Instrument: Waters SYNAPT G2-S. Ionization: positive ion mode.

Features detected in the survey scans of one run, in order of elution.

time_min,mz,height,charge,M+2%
21.54,784.4783,2.8e2,-,-
21.60,242.2822,7.7e2,-,-
21.60,822.7445,6.1e2,-,-
21.60,430.0871,5.5e2,-,-
21.60,181.1579,4.5e2,-,-
21.60,607.3885,4.4e2,-,-
21.60,226.1435,3.8e2,-,-
21.60,349.3263,3.7e2,-,-
21.60,262.1317,3.6e2,-,-
21.60,584.4704,3.3e2,-,-
21.60,570.4567,3.3e2,-,-
21.60,750.5583,2.9e2,-,-
21.68,170.1293,5.6e2,-,-
21.68,431.0854,5.3e2,-,-
21.68,652.4077,4.2e2,-,-
21.68,220.1702,3.9e2,-,-
21.68,502.3698,3.2e2,-,-
21.74,271.1518,7.1e2,-,-
21.74,267.9950,4.9e2,-,-
21.74,605.4000,4.7e2,-,-
21.74,761.3829,4.2e2,-,-
21.74,649.4273,3.7e2,-,-
21.74,665.4572,3.4e2,-,-
21.74,221.1382,2.8e2,-,-
21.82,380.2920,5.9e2,-,-
21.82,371.1003,5.6e2,-,-
21.82,817.6626,5.2e2,-,-
21.82,693.4579,5.0e2,-,-
21.82,367.1565,4.6e2,-,-
21.82,301.1624,3.2e2,-,-
21.82,709.1194,3.2e2,3,-
21.82,295.2061,3.0e2,-,-
21.88,230.1494,7.5e2,-,-
21.88,723.5090,6.9e2,-,-
21.88,837.7580,4.8e2,-,-
21.88,388.2532,4.4e2,-,-
21.88,357.2385,4.2e2,-,-
21.88,175.1455,3.7e2,-,-
21.88,845.6950,3.6e2,-,-
21.88,809.7388,3.3e2,-,-
21.96,309.2188,8.9e2,-,-
21.96,788.6127,5.3e2,-,-
21.96,234.0816,5.0e2,-,-
21.96,820.7272,4.3e2,-,-
21.96,516.5391,3.9e2,-,-
21.96,585.2926,3.6e2,-,-
21.96,585.2773,3.0e2,-,-
22.01,178.1435,9.6e2,-,-
22.01,567.3258,4.3e2,-,-
22.01,837.7698,3.5e2,-,-
22.01,101.0089,3.5e2,-,-
22.01,537.4838,3.4e2,-,-
22.07,261.1961,5.0e2,-,-
22.07,228.1017,5.0e2,-,-
22.07,284.0247,4.9e2,-,-
22.07,424.3614,4.4e2,-,-
22.07,170.1661,3.7e2,-,-
22.07,696.4336,3.5e2,-,-
22.07,815.6471,3.0e2,-,-
22.15,796.7333,7.2e2,-,-
22.15,689.1891,7.0e2,-,-
22.15,366.1596,6.8e2,-,-
22.15,837.2198,6.6e2,-,-
22.15,483.2179,6.2e2,-,-
22.15,459.2789,5.6e2,-,-
22.15,379.1924,4.5e2,-,-
22.15,343.0149,4.1e2,-,-
22.21,504.1070,6.7e2,-,-
22.21,215.1256,5.5e2,-,-
22.21,209.0116,5.4e2,-,-
22.21,430.0889,5.0e2,-,-
22.21,843.6781,4.7e2,-,-
22.21,311.2041,4.7e2,-,-
22.21,274.1703,4.4e2,-,-
22.21,787.6116,3.9e2,-,-
22.29,259.2824,6.6e2,-,-
22.29,211.1811,5.9e2,-,-
22.29,149.0824,4.8e2,-,-
22.29,237.1599,4.8e2,-,-
22.29,787.5987,4.7e2,-,-
22.29,523.5987,3.2e2,-,-
22.29,164.1276,3.1e2,-,-
22.35,783.1437,1.1e3,-,-
22.35,805.2376,6.8e2,-,-
22.35,277.1908,5.9e2,-,-
22.35,325.2121,4.9e2,-,-
22.35,213.2416,4.4e2,-,-
22.35,119.0896,4.3e2,-,-
22.35,291.9945,3.2e2,-,-
22.35,803.6486,2.9e2,-,-
22.43,822.7479,5.4e2,-,-
22.43,701.4153,4.6e2,-,-
22.43,227.2004,4.1e2,-,-
22.43,808.7247,3.9e2,-,-
22.43,309.1869,3.2e2,-,-
22.43,337.1029,3.2e2,-,-
22.43,380.2976,2.9e2,-,-
22.49,794.7175,4.8e2,-,-
22.49,797.7404,4.7e2,-,-
22.49,489.0538,4.7e2,-,-
22.49,432.2788,4.5e2,-,-
22.49,299.1613,4.2e2,-,-
22.49,607.3860,3.8e2,-,-
22.49,332.2115,3.6e2,-,-
22.49,717.3696,3.5e2,-,-
22.49,759.3783,3.0e2,-,-
22.49,758.5558,2.8e2,-,-
22.49,728.5812,2.7e2,-,-
22.55,368.4266,1.0e3,-,-
22.55,207.1494,5.2e2,-,-
22.55,296.2948,4.7e2,-,-
22.55,193.1693,4.6e2,-,-
22.55,103.9564,4.5e2,-,-
22.55,335.1258,4.4e2,-,-
22.55,836.7685,3.4e2,-,-
22.55,655.3730,3.4e2,-,-
22.55,135.1195,3.2e2,-,-
22.63,810.7493,7.7e2,-,-
22.63,231.2493,6.7e2,-,-
22.63,252.1707,4.5e2,-,-
22.63,176.1269,3.9e2,-,-
22.63,849.7618,3.9e2,-,-
22.63,635.4097,3.7e2,-,-
22.63,723.4986,3.4e2,-,-
22.63,502.3752,3.3e2,-,-
22.63,591.3824,3.3e2,-,-
22.69,805.4178,5.6e2,-,-
22.69,129.1027,5.5e2,-,-
22.69,782.7166,4.9e2,-,-
22.69,437.2347,4.0e2,-,-
22.69,709.4481,3.8e2,-,-
22.69,371.3264,3.4e2,-,-
22.69,792.6996,2.9e2,-,-
22.69,393.2934,2.8e2,-,-
22.69,223.1801,2.5e2,-,-
22.77,348.1875,5.3e2,-,-
22.77,207.1855,5.3e2,-,-
22.77,564.3562,5.1e2,-,-
22.77,540.4438,4.4e2,-,-
22.77,837.7556,4.0e2,-,-
22.77,632.1108,4.0e2,-,-
22.77,381.2491,3.7e2,-,-
22.77,427.3896,3.4e2,-,-
22.77,633.1104,3.3e2,-,-
22.82,804.2362,1.2e3,-,-
22.82,848.7707,5.0e2,-,-
22.82,831.6737,4.5e2,-,-
22.82,608.3779,4.5e2,-,-
22.82,252.1950,3.7e2,-,-
22.90,824.7610,9.7e2,-,-
22.90,701.4065,8.1e2,-,-
22.90,256.9653,7.4e2,-,-
22.90,315.1770,6.4e2,-,-
22.90,784.1419,6.0e2,-,-
22.90,347.3146,5.7e2,-,-
22.90,519.1363,5.1e2,-,-
22.90,230.1491,5.0e2,-,-
22.90,717.3634,5.0e2,-,-
22.90,503.3327,4.7e2,-,-
22.90,410.1842,4.7e2,-,-
22.90,371.0996,4.5e2,-,-
22.90,149.0454,4.1e2,-,-
22.90,834.7501,3.9e2,-,-
22.90,753.4703,3.5e2,-,-
22.90,820.7390,3.5e2,-,-
22.96,292.1895,4.5e2,-,-
22.96,547.3605,4.3e2,-,-
22.96,761.3951,4.1e2,-,-
22.96,359.2386,4.0e2,-,-
22.96,225.1598,3.3e2,-,-
22.96,132.0559,2.9e2,-,-
23.02,848.7584,6.2e2,-,-
23.02,395.1665,6.1e2,-,-
23.02,817.6671,4.8e2,-,-
23.02,210.1760,4.3e2,-,-
23.02,102.0916,3.9e2,-,-
23.02,669.2115,3.8e2,-,-
23.02,235.0775,3.5e2,-,-
23.10,195.1602,5.0e2,-,-
23.10,349.3286,4.7e2,-,-
23.10,355.2150,3.3e2,-,-
23.10,156.0428,3.3e2,-,-
23.10,688.5130,2.7e2,-,-
23.16,664.4542,1.5e3,-,-
23.16,409.2713,6.8e2,-,-
23.16,373.2205,6.0e2,-,-
23.16,322.1341,4.5e2,-,-
23.16,101.0093,4.4e2,-,-
23.16,431.0838,3.9e2,-,-
23.16,477.2967,3.7e2,-,-
23.24,309.2165,7.5e2,-,-
23.24,374.3403,6.7e2,-,-
23.24,517.3465,6.2e2,-,-
23.24,238.1812,5.2e2,-,-
23.24,430.0848,4.5e2,-,-
23.24,768.7056,4.3e2,-,-
23.24,614.4837,4.0e2,-,-
23.24,369.4285,4.0e2,-,-
23.24,297.2179,3.8e2,-,-
23.24,285.2893,3.8e2,-,-
23.24,283.2625,3.5e2,-,-
23.24,485.3020,3.2e2,-,-
23.30,274.1716,5.2e2,-,-
23.30,170.1285,5.0e2,-,-
23.30,820.7296,4.8e2,-,-
23.30,233.1643,4.6e2,-,-
23.30,680.4803,3.2e2,-,-
23.38,689.2086,5.3e2,-,-
23.38,307.2021,4.7e2,-,-
23.38,701.4193,3.6e2,-,-
23.38,605.4041,3.6e2,-,-
23.38,443.2197,3.4e2,-,-
23.38,389.1960,2.8e2,-,-
23.44,702.4132,5.0e2,-,-
23.44,335.1669,4.1e2,-,-
23.44,649.4308,3.4e2,-,-
23.44,655.3751,3.1e2,-,-
23.50,796.7268,5.9e2,-,-
23.50,270.3151,5.4e2,-,-
23.50,287.1244,4.8e2,-,-
23.50,520.3305,4.5e2,-,-
23.50,825.7714,4.4e2,-,-
23.50,318.2768,4.1e2,-,-
23.50,196.1889,3.7e2,-,-
23.50,102.9689,3.6e2,-,-
23.50,430.3869,3.6e2,-,-
23.50,324.3285,3.3e2,-,-
23.50,843.6635,2.9e2,-,-
23.50,822.7362,2.8e2,-,-
23.50,149.0969,2.8e2,-,-
23.58,256.9634,7.2e2,-,-
23.58,808.7314,4.7e2,-,-
23.58,240.9881,4.5e2,-,-
23.58,838.7684,4.3e2,-,-
23.58,153.0913,3.8e2,-,-
23.64,468.3856,5.5e2,-,-
23.64,351.1416,5.4e2,-,-
23.64,223.0637,4.0e2,-,-
23.72,753.4744,3.3e2,-,-
23.77,708.1203,1.1e3,-,-
23.77,119.0894,4.8e2,-,-
23.77,319.2831,4.7e2,-,-
23.77,848.7667,4.6e2,-,-
23.77,459.3060,4.4e2,-,-
23.77,389.1906,4.1e2,-,-
23.77,608.3822,3.5e2,-,-
23.77,376.2175,3.5e2,-,-
23.77,665.4642,3.3e2,-,-
23.77,729.2234,2.7e2,-,-
23.77,181.1577,2.6e2,-,-
23.77,184.1809,2.5e2,-,-
23.85,331.1517,7.2e2,-,-
23.85,701.4066,6.6e2,-,-
23.85,764.2142,6.6e2,-,-
23.85,823.7522,4.9e2,-,-
23.85,761.3858,4.5e2,-,-
23.85,834.7528,4.4e2,-,-
23.85,371.1039,4.2e2,-,-
23.85,454.2147,3.5e2,-,-
23.85,665.4276,3.2e2,-,-
23.85,458.2728,2.8e2,-,-
23.91,284.0271,4.8e2,-,-
23.91,473.3219,4.1e2,-,-
23.91,831.6747,4.0e2,-,-
23.91,843.6801,3.6e2,-,-
23.91,290.1435,3.3e2,-,-
23.91,523.4695,3.2e2,-,-
23.91,371.3273,3.0e2,-,-
23.97,441.2977,4.7e2,-,-
23.97,101.0609,3.5e2,-,-
23.97,207.1853,3.5e2,-,-
24.05,224.1642,5.0e2,-,-
24.05,411.1840,4.2e2,-,-
24.05,454.2087,4.2e2,-,-
24.05,477.3000,4.0e2,-,-
24.05,828.2595,3.7e2,-,-
24.05,591.3827,3.2e2,-,-
24.05,309.1877,3.0e2,-,-
24.11,710.2070,9.5e2,-,-
24.11,784.1429,4.6e2,-,-
24.11,845.6986,4.4e2,-,-
24.11,125.0823,3.7e2,-,-
24.11,287.1263,3.5e2,-,-
24.19,252.1716,4.0e2,-,-
24.19,731.1246,4.0e2,-,-
24.19,279.2074,3.7e2,-,-
24.25,309.2182,9.6e2,-,-
24.25,487.5098,6.4e2,-,-
24.33,665.4197,6.0e2,-,-
24.33,165.1394,4.8e2,-,-
24.33,689.1880,4.4e2,-,-
24.33,789.6205,4.0e2,-,-
24.33,795.7207,3.7e2,-,-
24.39,238.1801,3.8e2,-,-
24.39,815.6448,3.6e2,-,-
24.39,349.3294,3.1e2,-,-
24.39,311.2943,3.0e2,-,-
24.58,388.3952,1.1e3,-,-
24.58,395.1653,5.7e2,-,-
24.58,701.4148,5.1e2,-,-
24.58,711.2033,3.6e2,-,-
24.58,570.5926,3.6e2,-,-
24.66,838.7777,6.6e2,-,-
24.66,181.1588,5.3e2,-,-
24.66,119.0890,3.8e2,-,-
